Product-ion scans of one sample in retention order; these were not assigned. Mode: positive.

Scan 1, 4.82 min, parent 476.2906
```
476.2906 <999>,
458.2806 <160>,
459.2667 <66>,
392.2337 <62>,
126.1026 <58>,
226.1553 <47>,
324.0479 <38>,
318.1608 <32>,
81.0703 <27>,
333.1831 <23>
```

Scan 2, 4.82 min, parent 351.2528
```
137.0596 <999>,
93.0702 <575>,
147.1165 <520>,
259.2052 <516>,
81.0703 <490>,
121.1012 <461>,
107.0858 <438>,
95.0858 <405>,
135.1167 <400>,
119.0855 <381>
```

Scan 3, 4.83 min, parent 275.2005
```
133.1011 <999>,
105.0701 <902>,
119.0856 <782>,
147.1167 <656>,
275.2003 <562>,
91.0546 <541>,
81.0703 <352>,
93.0702 <299>,
95.0858 <280>,
107.0857 <261>
```

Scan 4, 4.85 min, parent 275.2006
```
133.1012 <999>,
105.0701 <841>,
275.2003 <776>,
119.0856 <770>,
147.1167 <642>,
91.0546 <486>,
81.0704 <340>,
93.0703 <228>,
95.0859 <227>,
107.0857 <219>
```

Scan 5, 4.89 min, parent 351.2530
```
259.2056 <999>,
147.1167 <944>,
93.0703 <916>,
135.1168 <828>,
133.1012 <805>,
121.1014 <781>,
107.0857 <704>,
119.0856 <699>,
161.1325 <653>,
81.0703 <640>
```

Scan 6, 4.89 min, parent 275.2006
```
133.1012 <999>,
119.0857 <848>,
105.0701 <817>,
147.1167 <617>,
275.2004 <578>,
91.0546 <561>,
93.0702 <447>,
81.0703 <412>,
95.0859 <309>,
107.0857 <275>
```

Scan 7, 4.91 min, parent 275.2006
```
133.1013 <999>,
119.0858 <879>,
275.2006 <828>,
105.0702 <795>,
147.1169 <695>,
91.0547 <567>,
81.0704 <402>,
93.0703 <323>,
95.0859 <309>,
145.1012 <304>
```

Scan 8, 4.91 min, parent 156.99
```
115.9644 <999>,
74.9381 <311>,
125.0027 <235>,
133.9747 <198>,
106.9923 <196>,
92.9486 <99>,
97.0080 <78>,
78.9976 <37>
```

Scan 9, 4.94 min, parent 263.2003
```
93.0701 <999>,
121.1011 <753>,
107.0856 <687>,
135.1166 <570>,
79.0547 <546>,
95.0858 <347>,
81.0703 <315>,
67.0548 <219>,
119.0853 <202>,
149.1321 <192>
```

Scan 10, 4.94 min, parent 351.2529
```
259.2052 <999>,
133.1010 <827>,
147.1166 <786>,
93.0701 <752>,
119.0855 <685>,
135.1167 <606>,
161.1323 <556>,
107.0857 <553>,
81.0703 <523>,
121.1011 <467>
```

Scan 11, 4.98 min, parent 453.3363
```
95.0858 <999>,
107.0857 <843>,
119.0856 <724>,
109.1015 <716>,
121.1011 <686>,
201.1635 <660>,
135.1168 <637>,
81.0702 <634>,
149.1320 <621>,
173.1323 <592>
```

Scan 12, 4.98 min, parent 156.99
```
115.9642 <999>,
74.9380 <307>,
125.0025 <230>,
133.9745 <197>,
106.9921 <177>,
92.9484 <108>,
97.0078 <65>,
78.9975 <31>
```

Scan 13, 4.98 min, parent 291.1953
```
135.0803 <999>,
109.0650 <680>,
81.0702 <542>,
57.0341 <466>,
107.0857 <354>,
93.0701 <304>,
145.1010 <301>,
67.0548 <296>,
161.0956 <275>,
79.0547 <270>
```

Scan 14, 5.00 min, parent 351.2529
```
259.2059 <999>,
147.1170 <846>,
133.1014 <807>,
93.0704 <742>,
135.1171 <667>,
119.0858 <640>,
107.0859 <558>,
161.1326 <557>,
121.1015 <488>,
81.0705 <486>
```

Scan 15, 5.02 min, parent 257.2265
```
257.2265 <999>,
173.1326 <427>,
201.1640 <357>,
159.1170 <300>,
121.1015 <230>,
187.1483 <227>,
95.0860 <226>,
107.0860 <218>,
81.0705 <210>,
109.1015 <208>
```

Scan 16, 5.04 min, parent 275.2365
```
133.1010 <999>,
119.0855 <920>,
105.0700 <850>,
147.1166 <759>,
81.0703 <730>,
95.0858 <648>,
109.1013 <572>,
107.0857 <518>,
91.0545 <485>,
69.0704 <478>
```

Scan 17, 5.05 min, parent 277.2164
```
93.0703 <999>,
137.0597 <740>,
107.0858 <646>,
135.1169 <607>,
121.1013 <559>,
81.0704 <535>,
79.0548 <514>,
95.0859 <398>,
67.0548 <335>,
149.1324 <285>
```

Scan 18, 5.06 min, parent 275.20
```
133.1011 <999>,
105.0701 <906>,
119.0856 <867>,
275.2004 <720>,
147.1166 <681>,
91.0545 <539>,
81.0703 <431>,
95.0858 <349>,
145.1009 <301>,
107.0857 <296>
```

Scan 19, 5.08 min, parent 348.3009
```
72.0562 <999>,
81.0703 <936>,
69.0704 <543>,
212.1756 <488>,
194.1649 <455>,
95.0858 <305>,
93.0702 <217>,
107.0858 <179>,
60.0563 <172>,
135.1167 <172>
```

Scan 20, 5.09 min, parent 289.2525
```
163.1479 <999>,
149.1323 <503>,
81.0703 <451>,
95.0858 <422>,
109.1014 <342>,
107.0856 <320>,
123.1168 <298>,
121.1012 <265>,
93.0702 <216>,
289.2519 <175>
```

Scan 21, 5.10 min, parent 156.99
```
115.9642 <999>,
74.9381 <334>,
133.9746 <213>,
125.0026 <200>,
106.9922 <151>,
92.9485 <107>,
97.0079 <61>,
78.9975 <31>
```

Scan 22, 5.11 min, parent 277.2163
```
93.0702 <999>,
81.0703 <653>,
107.0858 <642>,
121.1012 <566>,
111.0806 <566>,
79.0547 <503>,
135.1168 <503>,
95.0858 <482>,
67.0548 <473>,
133.1012 <372>
```

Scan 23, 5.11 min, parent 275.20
```
275.2004 <999>,
105.0701 <956>,
133.1012 <939>,
119.0856 <809>,
147.1167 <746>,
91.0546 <481>,
81.0703 <441>,
93.0702 <367>,
107.0857 <336>,
131.0856 <306>
```

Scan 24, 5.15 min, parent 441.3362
```
95.0858 <999>,
137.1323 <958>,
81.0703 <655>,
123.1168 <459>,
109.1013 <457>,
215.1426 <181>,
85.0652 <161>,
149.1323 <158>,
121.1013 <154>,
135.1167 <151>
```

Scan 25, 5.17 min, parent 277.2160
```
93.0703 <999>,
135.1168 <668>,
107.0858 <576>,
79.0547 <527>,
121.1014 <526>,
81.0704 <437>,
95.0859 <380>,
149.1325 <341>,
67.0549 <301>,
69.0705 <221>
```

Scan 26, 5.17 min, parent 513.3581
```
189.1638 <999>,
201.1638 <867>,
133.1012 <719>,
119.0858 <706>,
187.1481 <704>,
107.0858 <637>,
147.1168 <607>,
95.0859 <604>,
159.1169 <573>,
109.1015 <529>
```

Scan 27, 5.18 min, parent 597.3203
```
531.2614 <999>,
513.2505 <603>,
497.2187 <350>,
498.2264 <245>,
126.1025 <197>,
478.2484 <170>,
532.2655 <129>,
515.2195 <89>,
533.2757 <79>,
514.2545 <77>
```

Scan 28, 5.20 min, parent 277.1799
```
137.0597 <999>,
81.0704 <177>,
93.0703 <150>,
121.1013 <121>,
135.1168 <116>,
111.0443 <108>,
107.0858 <105>,
95.0859 <88>,
79.0547 <83>,
109.0651 <66>
```

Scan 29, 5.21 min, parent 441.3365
```
137.1324 <999>,
95.0858 <921>,
81.0703 <774>,
123.1168 <472>,
109.1013 <417>,
215.1434 <211>,
135.1165 <155>,
149.1327 <150>,
69.0703 <148>,
199.1482 <148>
```

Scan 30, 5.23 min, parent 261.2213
```
93.0703 <999>,
121.1013 <959>,
107.0858 <879>,
135.1167 <763>,
81.0703 <751>,
261.2211 <742>,
149.1324 <665>,
95.0859 <664>,
243.2107 <628>,
163.1480 <570>
```

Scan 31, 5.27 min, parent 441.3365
```
95.0859 <999>,
137.1324 <982>,
81.0703 <727>,
109.1014 <525>,
123.1170 <449>,
121.1013 <205>,
107.0858 <200>,
149.1324 <174>,
215.1431 <173>,
69.0705 <169>
```

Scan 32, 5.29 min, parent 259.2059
```
159.1170 <999>,
173.1326 <639>,
133.1013 <534>,
105.0703 <440>,
185.1326 <418>,
131.0857 <410>,
145.1013 <399>,
117.0701 <396>,
147.1169 <385>,
119.0858 <376>
```

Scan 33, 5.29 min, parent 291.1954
```
57.0343 <999>,
67.0549 <717>,
81.0706 <655>,
95.0497 <640>,
117.0703 <540>,
91.0547 <530>,
93.0705 <515>,
131.0857 <498>,
109.0650 <453>,
105.0704 <445>
```

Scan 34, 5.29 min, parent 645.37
```
189.0056 <999>,
174.9899 <676>,
333.1357 <616>,
185.0105 <490>,
199.0264 <461>,
203.0211 <428>,
332.1389 <283>,
215.0207 <282>,
211.0263 <259>,
277.0731 <254>
```

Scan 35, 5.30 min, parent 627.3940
```
333.1738 <999>,
315.1631 <780>,
351.1844 <184>,
334.1767 <67>,
316.1662 <55>,
189.0059 <34>
```

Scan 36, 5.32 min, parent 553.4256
```
95.0860 <999>,
81.0703 <939>,
67.0548 <610>,
119.0859 <549>,
171.1169 <544>,
109.1012 <513>,
159.1165 <511>,
145.1009 <500>,
107.0860 <493>,
185.1324 <486>
```

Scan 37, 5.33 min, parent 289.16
```
232.0969 <999>,
233.1001 <229>,
202.0860 <124>,
201.0785 <114>,
204.1020 <79>,
289.1626 <47>,
217.0734 <33>
```

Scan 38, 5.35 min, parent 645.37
```
189.0058 <999>,
333.1365 <621>,
203.0214 <499>,
174.9902 <488>,
199.0264 <450>,
185.0108 <444>,
331.1356 <272>,
263.0576 <270>,
215.0211 <262>,
330.1227 <237>
```

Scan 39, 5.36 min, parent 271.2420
```
135.1168 <999>,
107.0858 <943>,
271.2416 <902>,
123.1169 <740>,
109.1014 <673>,
159.1167 <560>,
81.0703 <556>,
215.1792 <549>,
95.0858 <537>,
173.1323 <519>
```

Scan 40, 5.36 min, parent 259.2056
```
159.1167 <999>,
173.1324 <619>,
133.1012 <590>,
145.1010 <583>,
119.0856 <524>,
147.1167 <507>,
105.0702 <500>,
259.2055 <481>,
185.1323 <444>,
131.0855 <431>
```

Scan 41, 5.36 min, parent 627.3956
```
333.1739 <999>,
315.1631 <884>,
351.1848 <185>,
334.1772 <90>,
316.1674 <68>,
189.0058 <35>,
126.1025 <32>,
356.1891 <31>
```

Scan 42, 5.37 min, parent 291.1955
```
119.0859 <999>,
81.0705 <934>,
91.0547 <770>,
147.0806 <753>,
55.0551 <625>,
67.0550 <589>,
79.0549 <584>,
249.1853 <579>,
107.0861 <571>,
131.0856 <562>
```

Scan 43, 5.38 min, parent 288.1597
```
232.0969 <999>,
288.1596 <173>,
201.0785 <105>,
202.0864 <95>,
204.1021 <61>,
233.0999 <60>
```

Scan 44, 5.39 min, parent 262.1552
```
262.1550 <999>,
84.0812 <223>,
110.0603 <117>,
244.1443 <112>,
93.0703 <86>,
179.0814 <74>,
153.1019 <71>,
107.0859 <66>,
245.1283 <64>,
81.0704 <60>
```

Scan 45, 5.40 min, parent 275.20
```
133.1012 <999>,
275.2005 <737>,
105.0702 <659>,
119.0857 <583>,
147.1167 <566>,
91.0547 <454>,
81.0704 <286>,
93.0703 <259>,
145.1012 <249>,
131.0856 <235>
```

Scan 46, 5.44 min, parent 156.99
```
115.9646 <999>,
74.9383 <306>,
133.9751 <201>,
125.0030 <143>,
106.9926 <112>,
92.9488 <99>,
97.0083 <44>
```

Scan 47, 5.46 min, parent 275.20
```
133.1016 <999>,
119.0861 <963>,
275.2012 <927>,
105.0705 <902>,
147.1173 <831>,
219.1750 <599>,
91.0549 <584>,
81.0706 <372>,
93.0706 <340>,
95.0862 <331>
```

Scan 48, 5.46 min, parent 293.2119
```
219.1749 <999>,
81.0706 <243>,
93.0705 <217>,
57.0344 <214>,
107.0861 <162>,
119.0861 <154>,
121.1017 <142>,
95.0862 <141>,
131.0860 <133>,
105.0704 <132>
```

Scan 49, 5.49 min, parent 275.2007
```
133.1012 <999>,
93.0703 <966>,
119.0857 <827>,
105.0702 <786>,
107.0858 <772>,
147.1168 <673>,
81.0704 <653>,
135.1169 <646>,
121.1013 <624>,
79.0548 <606>
```

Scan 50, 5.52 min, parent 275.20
```
133.1011 <999>,
105.0701 <801>,
275.2004 <784>,
119.0856 <769>,
147.1167 <677>,
91.0545 <461>,
81.0703 <351>,
83.0860 <295>,
93.0702 <282>,
95.0858 <279>
```

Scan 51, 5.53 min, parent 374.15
```
374.1497 <999>,
357.1232 <425>,
308.1028 <137>,
358.1278 <39>,
67.0548 <27>,
126.1026 <25>,
331.1070 <24>,
81.0704 <20>,
93.0701 <15>
```

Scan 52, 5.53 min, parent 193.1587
```
109.0650 <999>,
193.1585 <905>,
175.1480 <758>,
135.1168 <661>,
107.0858 <404>,
123.1169 <392>,
69.0705 <388>,
119.0856 <348>,
133.1011 <344>,
95.0495 <343>
```

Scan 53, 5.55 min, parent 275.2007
```
149.0960 <999>,
133.1011 <936>,
105.0701 <906>,
107.0857 <850>,
119.0856 <832>,
93.0702 <751>,
275.2004 <689>,
79.0547 <677>,
147.1167 <667>,
67.0548 <647>
```

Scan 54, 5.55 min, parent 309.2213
```
121.1012 <999>,
93.0702 <624>,
107.0858 <558>,
81.0702 <526>,
95.0858 <525>,
119.0855 <479>,
105.0702 <460>,
145.1012 <458>,
131.0859 <396>,
109.1017 <360>
```

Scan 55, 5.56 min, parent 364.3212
```
305.2473 <999>,
81.0703 <983>,
93.0703 <872>,
95.0859 <788>,
67.0548 <680>,
107.0858 <599>,
79.0547 <531>,
69.0705 <448>,
121.1013 <446>,
55.0550 <409>
```

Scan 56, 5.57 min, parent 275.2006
```
133.1011 <999>,
275.2003 <937>,
149.0959 <892>,
119.0856 <853>,
147.1166 <815>,
105.0700 <803>,
107.0857 <598>,
81.0703 <533>,
91.0546 <509>,
79.0546 <496>
```

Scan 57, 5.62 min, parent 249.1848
```
193.1221 <999>,
249.1846 <537>,
57.0705 <290>,
137.0596 <160>,
194.1251 <57>
```

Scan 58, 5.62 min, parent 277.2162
```
93.0703 <999>,
121.1013 <732>,
107.0858 <722>,
135.1169 <666>,
79.0548 <588>,
81.0704 <479>,
95.0859 <427>,
67.0549 <347>,
149.1326 <342>,
133.1013 <249>
```

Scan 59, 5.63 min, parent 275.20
```
133.1011 <999>,
275.2002 <951>,
105.0701 <868>,
119.0856 <816>,
147.1168 <724>,
91.0546 <519>,
81.0703 <397>,
93.0702 <392>,
107.0858 <362>,
145.1010 <353>
```

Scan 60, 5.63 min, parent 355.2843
```
95.0859 <999>,
81.0704 <989>,
109.1014 <643>,
67.0548 <539>,
69.0705 <535>,
121.1013 <479>,
83.0859 <390>,
123.1169 <371>,
135.1168 <360>,
93.0701 <346>
```

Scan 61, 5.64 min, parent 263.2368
```
81.0703 <999>,
95.0859 <968>,
67.0548 <686>,
109.1014 <614>,
123.1169 <282>,
263.2363 <270>,
121.1013 <232>,
133.1013 <227>,
245.2260 <225>,
93.0702 <221>
```

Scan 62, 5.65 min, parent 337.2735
```
95.0859 <999>,
81.0704 <905>,
67.0548 <673>,
109.1014 <572>,
69.0704 <523>,
83.0860 <390>,
57.0342 <274>,
123.1169 <272>,
97.1015 <257>,
93.0704 <241>
```

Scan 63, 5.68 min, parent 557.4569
```
81.0704 <999>,
95.0860 <899>,
119.0857 <806>,
67.0548 <737>,
557.4567 <727>,
69.0705 <528>,
105.0701 <522>,
161.1323 <504>,
109.1014 <502>,
83.0860 <485>
```

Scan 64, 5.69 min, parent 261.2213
```
93.0702 <999>,
243.2106 <875>,
107.0858 <822>,
121.1013 <766>,
81.0704 <704>,
95.0858 <656>,
261.2213 <607>,
135.1168 <595>,
67.0548 <516>,
79.0547 <478>
```

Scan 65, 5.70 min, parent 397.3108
```
161.1325 <999>,
147.1169 <728>,
95.0860 <361>,
121.1014 <320>,
191.1795 <261>,
135.1169 <259>,
109.1016 <245>,
133.1013 <238>,
203.1797 <216>,
107.0859 <187>
```

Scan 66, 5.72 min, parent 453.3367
```
95.0860 <999>,
137.1326 <902>,
81.0704 <648>,
126.1028 <519>,
123.1170 <499>,
109.1015 <464>,
69.0705 <220>,
107.0858 <172>,
133.1013 <171>,
121.1015 <161>
```

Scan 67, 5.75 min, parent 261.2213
```
93.0702 <999>,
135.1167 <815>,
107.0857 <792>,
81.0703 <784>,
121.1012 <777>,
243.2104 <719>,
95.0859 <706>,
261.2209 <574>,
79.0547 <560>,
149.1324 <534>
```

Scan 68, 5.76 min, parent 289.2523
```
153.1271 <999>,
139.1115 <618>,
271.2415 <468>,
289.2519 <437>,
95.0858 <423>,
81.0702 <241>,
151.1478 <189>,
109.1013 <181>,
161.1322 <142>,
135.1167 <133>
```

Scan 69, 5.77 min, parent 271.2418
```
271.2414 <999>,
105.0700 <767>,
119.0855 <476>,
95.0858 <411>,
137.1322 <401>,
81.0702 <385>,
109.1013 <374>,
201.1634 <366>,
161.1322 <349>,
175.1479 <343>
```

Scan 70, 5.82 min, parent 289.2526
```
153.1273 <999>,
95.0858 <781>,
121.1010 <588>,
289.2520 <570>,
81.0703 <527>,
271.2415 <522>,
139.1118 <495>,
149.1322 <446>,
107.0856 <418>,
109.1013 <412>
```

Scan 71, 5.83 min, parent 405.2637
```
81.0702 <999>,
69.0340 <972>,
95.0857 <755>,
93.0701 <734>,
67.0548 <686>,
133.1010 <665>,
159.1166 <623>,
107.0856 <576>,
145.1009 <573>,
121.1010 <529>
```

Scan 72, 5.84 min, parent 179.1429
```
81.0703 <999>,
95.0859 <832>,
67.0548 <816>,
179.1429 <733>,
79.0547 <591>,
93.0702 <467>,
91.0546 <455>,
119.0856 <426>,
97.0651 <408>,
83.0496 <354>
```

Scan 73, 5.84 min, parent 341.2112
```
219.1013 <999>,
341.2106 <686>,
69.0704 <576>,
257.1168 <506>,
285.1481 <359>,
165.0545 <216>,
201.0909 <212>,
243.1011 <170>,
229.0854 <156>,
267.1371 <141>
```

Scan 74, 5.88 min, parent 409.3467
```
107.0858 <999>,
177.1638 <770>,
95.0859 <760>,
205.1587 <757>,
121.1013 <430>,
109.1015 <428>,
175.1482 <330>,
203.1795 <325>,
149.1324 <283>,
133.1012 <270>
```

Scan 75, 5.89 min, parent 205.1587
```
175.1482 <999>,
163.1117 <941>,
121.1014 <816>,
145.1012 <779>,
107.0858 <755>,
205.1588 <662>,
187.1481 <630>,
119.0857 <453>,
95.0859 <397>,
177.1640 <363>
```

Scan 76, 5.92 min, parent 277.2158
```
93.0701 <999>,
107.0856 <706>,
135.1166 <654>,
121.1011 <615>,
81.0703 <539>,
79.0546 <532>,
95.0857 <432>,
67.0548 <324>,
149.1322 <273>,
119.0854 <227>
```

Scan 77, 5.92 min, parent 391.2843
```
149.0231 <999>,
57.0705 <169>,
126.1025 <147>,
71.0860 <124>,
95.0858 <122>,
145.1008 <121>,
81.0703 <120>,
133.1011 <100>,
67.0547 <97>,
121.1009 <95>
```

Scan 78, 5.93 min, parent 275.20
```
191.1425 <999>,
111.0804 <218>,
275.1995 <190>,
119.0853 <184>,
133.1010 <165>,
135.0801 <164>,
105.0700 <145>,
147.1166 <143>,
171.1163 <110>,
131.0850 <105>
```

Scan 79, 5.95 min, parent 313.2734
```
57.0705 <999>,
71.0860 <711>,
85.1015 <434>,
95.0857 <368>,
57.0341 <310>,
81.0703 <214>,
83.0859 <203>,
109.1012 <179>,
69.0704 <164>,
67.0548 <148>
```

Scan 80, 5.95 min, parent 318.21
```
318.2107 <999>,
109.1013 <260>,
216.1523 <165>,
95.0859 <148>,
151.0749 <145>,
147.1168 <142>,
105.0699 <141>,
81.0702 <118>,
60.0450 <114>,
69.0704 <109>
```

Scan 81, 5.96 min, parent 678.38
```
515.3191 <999>,
678.3741 <593>,
516.3226 <413>,
126.1024 <61>,
347.0952 <54>,
246.1599 <45>,
84.0810 <42>,
166.1337 <32>
```

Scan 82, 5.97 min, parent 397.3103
```
147.1167 <999>,
161.1323 <906>,
95.0858 <467>,
121.1012 <410>,
109.1013 <343>,
135.1168 <339>,
133.1012 <316>,
81.0703 <300>,
203.1792 <298>,
137.1324 <295>
```

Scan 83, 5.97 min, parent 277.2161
```
93.0702 <999>,
81.0703 <819>,
81.0339 <799>,
67.0548 <782>,
95.0494 <751>,
69.0704 <654>,
107.0857 <607>,
79.0546 <563>,
277.2160 <544>,
105.0701 <408>
```

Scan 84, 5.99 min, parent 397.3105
```
161.1322 <999>,
147.1166 <699>,
95.0858 <367>,
121.1012 <324>,
135.1167 <263>,
133.1010 <236>,
109.1013 <231>,
191.1791 <228>,
81.0703 <217>,
137.1323 <201>
```

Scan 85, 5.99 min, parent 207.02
```
115.9641 <999>,
133.9745 <238>,
161.1322 <142>,
95.0859 <49>,
133.1012 <36>,
180.1492 <33>
```

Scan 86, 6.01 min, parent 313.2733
```
57.0705 <999>,
71.0860 <761>,
95.0858 <413>,
85.1015 <408>,
57.0341 <343>,
81.0703 <320>,
83.0858 <241>,
109.1013 <231>,
63.9273 <230>,
69.0704 <206>
```

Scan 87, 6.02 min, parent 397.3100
```
161.1322 <999>,
147.1166 <763>,
95.0857 <408>,
121.1012 <352>,
81.0703 <313>,
109.1012 <294>,
133.1010 <290>,
135.1167 <285>,
191.1793 <252>,
137.1323 <229>
```

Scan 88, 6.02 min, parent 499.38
```
236.1488 <999>,
237.1522 <193>,
144.1017 <116>,
58.0657 <116>,
499.3824 <55>,
480.3678 <50>,
60.0814 <50>,
81.0702 <38>,
59.0734 <37>,
481.3717 <35>
```

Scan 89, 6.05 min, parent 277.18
```
137.0595 <999>,
93.0702 <599>,
81.0703 <374>,
107.0857 <364>,
79.0546 <297>,
67.0548 <259>,
121.1012 <257>,
135.1167 <231>,
69.0704 <224>,
95.0858 <209>
```

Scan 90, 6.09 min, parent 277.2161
```
137.0594 <999>,
93.0701 <784>,
79.0546 <500>,
107.0856 <481>,
81.0702 <470>,
121.1011 <467>,
135.1165 <433>,
95.0857 <306>,
67.0547 <299>,
69.0703 <244>
```

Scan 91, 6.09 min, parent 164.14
```
164.1429 <999>,
113.9636 <603>,
72.9375 <170>,
131.9740 <164>,
90.9479 <65>,
107.0856 <19>
```

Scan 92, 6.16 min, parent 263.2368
```
81.0703 <999>,
95.0858 <986>,
67.0548 <599>,
109.1013 <575>,
245.2260 <240>,
123.1167 <235>,
121.1012 <226>,
83.0859 <215>,
93.0702 <198>,
69.0704 <185>
```

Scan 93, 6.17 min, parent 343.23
```
283.2627 <999>,
219.1012 <603>,
284.2661 <266>,
287.1636 <141>,
343.2263 <83>,
81.0703 <55>,
95.0858 <47>,
57.0705 <34>,
175.1116 <33>,
67.0547 <33>
```

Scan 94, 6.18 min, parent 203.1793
```
203.1791 <999>,
95.0858 <540>,
147.1165 <462>,
109.1013 <403>,
107.0856 <313>,
105.0700 <224>,
133.1010 <210>,
119.0855 <196>,
161.1322 <182>,
81.0703 <177>
```

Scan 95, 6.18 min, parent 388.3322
```
126.1025 <999>,
84.0811 <387>,
388.3322 <102>
```

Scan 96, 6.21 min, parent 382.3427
```
126.1025 <999>,
144.1129 <839>,
382.3421 <319>,
364.3311 <105>,
60.0562 <101>,
58.0658 <80>,
84.0810 <60>,
95.0857 <56>,
67.0548 <49>,
81.0704 <44>
```

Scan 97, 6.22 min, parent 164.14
```
164.1429 <999>,
113.9636 <670>,
72.9375 <156>,
131.9739 <152>,
90.9478 <75>,
107.0854 <26>,
63.9333 <25>
```

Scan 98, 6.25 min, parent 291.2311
```
93.0700 <999>,
135.1165 <935>,
107.0855 <791>,
121.1010 <715>,
79.0545 <538>,
149.1321 <500>,
81.0701 <492>,
95.0857 <382>,
67.0547 <349>,
109.1010 <259>
```

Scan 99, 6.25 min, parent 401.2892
```
57.0704 <999>,
97.0285 <881>,
71.0859 <801>,
85.1014 <608>,
95.0857 <606>,
81.0702 <395>,
83.0859 <381>,
109.1012 <377>,
283.2630 <310>,
69.0703 <261>
```

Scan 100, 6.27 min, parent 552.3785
```
292.1647 <999>,
552.3782 <638>,
274.1543 <140>,
208.1074 <115>,
138.0910 <89>,
293.1678 <71>,
246.1593 <67>,
126.1024 <39>,
240.1335 <39>,
84.0811 <35>
```

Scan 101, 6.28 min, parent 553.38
```
292.1649 <999>,
553.3821 <383>,
293.1682 <276>,
274.1542 <140>,
208.1077 <133>,
138.0910 <122>,
246.1596 <69>,
240.1334 <59>,
126.1025 <42>,
84.0811 <39>
```

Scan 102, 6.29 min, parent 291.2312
```
93.0700 <999>,
107.0855 <753>,
135.1165 <740>,
121.1010 <724>,
79.0545 <549>,
81.0702 <536>,
95.0856 <404>,
149.1321 <362>,
67.0547 <351>,
119.0853 <182>
```

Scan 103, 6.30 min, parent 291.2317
```
93.0701 <999>,
135.1166 <751>,
121.1012 <671>,
107.0856 <667>,
79.0546 <528>,
81.0702 <489>,
149.1322 <438>,
95.0858 <386>,
67.0547 <333>,
69.0703 <212>
```

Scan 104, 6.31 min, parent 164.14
```
164.1432 <999>,
113.9638 <643>,
72.9376 <162>,
131.9741 <156>,
90.9480 <68>,
107.0855 <26>
```

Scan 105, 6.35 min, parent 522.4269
```
522.4262 <999>,
126.1025 <351>,
504.4153 <226>,
420.3582 <131>,
438.3698 <68>,
63.9252 <49>,
226.1544 <43>,
505.4189 <36>,
84.0812 <33>,
69.0704 <32>
```

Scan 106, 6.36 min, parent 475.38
```
236.1488 <999>,
237.1521 <173>,
144.1016 <123>,
58.0657 <98>,
456.3677 <71>,
475.3813 <58>,
457.3709 <46>,
60.0813 <43>
```

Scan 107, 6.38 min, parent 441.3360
```
95.0857 <999>,
81.0702 <831>,
137.1322 <819>,
109.1012 <579>,
123.1168 <393>,
135.1165 <335>,
121.1011 <308>,
187.1477 <302>,
107.0855 <260>,
133.1009 <246>
```

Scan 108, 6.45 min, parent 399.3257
```
137.1323 <999>,
95.0858 <854>,
81.0703 <632>,
123.1168 <439>,
109.1013 <429>,
173.1323 <159>,
135.1167 <152>,
175.1480 <142>,
149.1322 <137>,
121.1012 <137>
```

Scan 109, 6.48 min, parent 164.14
```
164.1431 <999>,
113.9637 <626>,
72.9376 <178>,
131.9740 <142>,
90.9480 <65>,
107.0855 <22>,
99.9482 <21>
```

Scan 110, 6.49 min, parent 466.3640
```
152.0815 <999>,
126.1024 <248>,
210.1233 <230>,
84.0811 <204>,
182.1284 <150>,
228.1338 <103>,
420.3574 <52>,
153.0854 <35>,
57.0704 <34>,
95.0854 <33>
```

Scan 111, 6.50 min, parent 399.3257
```
137.1323 <999>,
95.0857 <949>,
81.0702 <629>,
123.1166 <459>,
109.1013 <414>,
71.0859 <235>,
121.1011 <232>,
57.0705 <204>,
149.1323 <199>,
296.2945 <197>
```

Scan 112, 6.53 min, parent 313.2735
```
57.0706 <999>,
71.0861 <734>,
85.1016 <457>,
95.0858 <354>,
57.0342 <263>,
81.0703 <240>,
83.0860 <185>,
69.0705 <177>,
109.1014 <174>,
67.0548 <144>
```

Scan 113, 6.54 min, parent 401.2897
```
57.0706 <999>,
71.0861 <827>,
95.0859 <663>,
85.1016 <523>,
81.0703 <485>,
83.0860 <353>,
109.1014 <331>,
329.1566 <293>,
67.0548 <277>,
69.0704 <245>
```

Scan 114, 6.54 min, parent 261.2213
```
93.0701 <999>,
121.1011 <866>,
107.0856 <834>,
135.1166 <762>,
81.0702 <737>,
261.2206 <636>,
95.0857 <610>,
149.1322 <589>,
243.2102 <516>,
79.0546 <490>
```

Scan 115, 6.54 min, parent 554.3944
```
292.1647 <999>,
554.3939 <711>,
274.1542 <134>,
208.1076 <118>,
138.0910 <90>,
126.1024 <72>,
293.1686 <63>,
246.1595 <57>
```

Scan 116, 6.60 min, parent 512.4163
```
89.0601 <999>,
133.0858 <379>,
189.1633 <102>,
217.1584 <59>,
95.0859 <46>,
177.1120 <43>,
126.1025 <42>,
467.3521 <40>,
135.1164 <40>,
175.1480 <40>
```

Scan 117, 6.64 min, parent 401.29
```
57.0706 <999>,
71.0861 <829>,
81.0703 <798>,
95.0859 <677>,
69.0341 <502>,
97.0287 <489>,
85.1016 <451>,
81.0340 <437>,
69.0705 <375>,
83.0860 <311>
```

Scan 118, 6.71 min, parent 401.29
```
57.0705 <999>,
71.0861 <927>,
97.0287 <907>,
95.0858 <705>,
81.0703 <625>,
85.1016 <566>,
99.0443 <541>,
109.1013 <347>,
127.0389 <308>,
83.0859 <297>
```

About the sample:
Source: Euphorbiaceae
Mass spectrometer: Q-Exactive Plus
Preparation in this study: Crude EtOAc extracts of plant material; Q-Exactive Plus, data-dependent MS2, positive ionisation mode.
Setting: New Caledonia
Material: plant crude extract
Extract: ethyl acetate
Method: Q-Exactive Plus, ddMS2, positive mode
Dataset: New Caledonian Euphorbiaceae part1
